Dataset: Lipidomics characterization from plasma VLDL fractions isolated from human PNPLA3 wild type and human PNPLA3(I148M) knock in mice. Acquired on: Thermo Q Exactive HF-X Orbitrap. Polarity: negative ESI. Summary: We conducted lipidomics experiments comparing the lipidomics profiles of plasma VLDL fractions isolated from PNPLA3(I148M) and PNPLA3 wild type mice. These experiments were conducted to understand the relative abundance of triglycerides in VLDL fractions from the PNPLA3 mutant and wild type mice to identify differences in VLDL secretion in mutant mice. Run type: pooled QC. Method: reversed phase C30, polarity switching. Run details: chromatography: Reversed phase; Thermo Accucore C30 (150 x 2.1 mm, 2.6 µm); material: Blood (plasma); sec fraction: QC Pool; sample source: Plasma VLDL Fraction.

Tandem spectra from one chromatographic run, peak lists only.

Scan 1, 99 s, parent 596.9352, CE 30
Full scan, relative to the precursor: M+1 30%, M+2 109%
115.9194  100%
141.9131  75%
204.0796  78%
213.0354  84%
306.6892  85%
430.4108  71%
443.2753  70%
514.9385  90%

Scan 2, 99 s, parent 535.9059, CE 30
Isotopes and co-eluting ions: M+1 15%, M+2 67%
52.9032  23%
54.9503  23%
61.9872  100%
73.9907  23%
92.8702  25%
203.1726  26%
227.8898  23%
242.0526  27%
453.1431  28%
522.0786  22%

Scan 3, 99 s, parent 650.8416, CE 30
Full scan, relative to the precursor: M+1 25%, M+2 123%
83.9982  9%
100.9326  29%
115.9197  36%
144.0552  11%
158.9746  22%
205.0483  10%
210.1081  78%
210.1210  100%
548.4003  12%

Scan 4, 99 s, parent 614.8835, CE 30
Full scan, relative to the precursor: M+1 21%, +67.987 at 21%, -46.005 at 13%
100.9322  79%
200.0861  89%
210.1006  100%
241.2018  81%
289.9486  80%
297.8154  74%
326.2253  93%
350.8860  79%
381.9427  79%
417.9258  87%

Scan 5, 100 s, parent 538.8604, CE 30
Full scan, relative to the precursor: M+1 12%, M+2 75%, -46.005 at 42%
69.9695  20%
106.1175  17%
116.0787  19%
143.1442  18%
182.7965  21%
213.0645  100%
385.2014  23%
421.3245  20%
450.3910  23%

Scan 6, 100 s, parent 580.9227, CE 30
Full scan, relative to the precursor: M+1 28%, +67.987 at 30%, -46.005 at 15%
62.0371  7%
64.8995  7%
115.9201  9%
121.9689  8%
210.1866  30%
210.1991  100%

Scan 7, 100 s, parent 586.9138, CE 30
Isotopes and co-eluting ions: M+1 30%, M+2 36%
73.9308  12%
102.9080  11%
158.9748  11%
162.1032  11%
211.0186  28%
211.0307  100%
219.1704  11%
339.6891  12%
525.0585  13%
582.5211  12%

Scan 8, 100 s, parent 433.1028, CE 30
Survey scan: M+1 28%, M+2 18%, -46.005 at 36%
165.0401  100%
209.8723  24%
212.9785  21%
398.6862  22%

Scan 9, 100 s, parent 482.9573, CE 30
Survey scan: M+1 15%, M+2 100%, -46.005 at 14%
199.9047  83%
210.7629  91%
231.1598  100%
344.3001  81%
407.9032  89%

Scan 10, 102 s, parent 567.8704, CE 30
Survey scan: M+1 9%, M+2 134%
57.9694  38%
61.9873  100%
87.8832  40%
280.2872  42%
309.0750  42%
321.6635  41%
464.4775  41%

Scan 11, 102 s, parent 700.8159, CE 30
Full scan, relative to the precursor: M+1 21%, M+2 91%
73.8945  6%
100.9324  11%
110.0924  5%
115.9197  14%
155.9921  6%
210.0952  100%
236.9133  6%
406.3380  7%
419.1834  5%
532.7409  6%

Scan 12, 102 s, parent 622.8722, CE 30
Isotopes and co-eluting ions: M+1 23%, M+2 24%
65.9227  86%
82.0734  89%
87.9968  89%
107.0476  100%
148.8524  90%
163.7969  92%
310.1806  90%
448.0025  86%
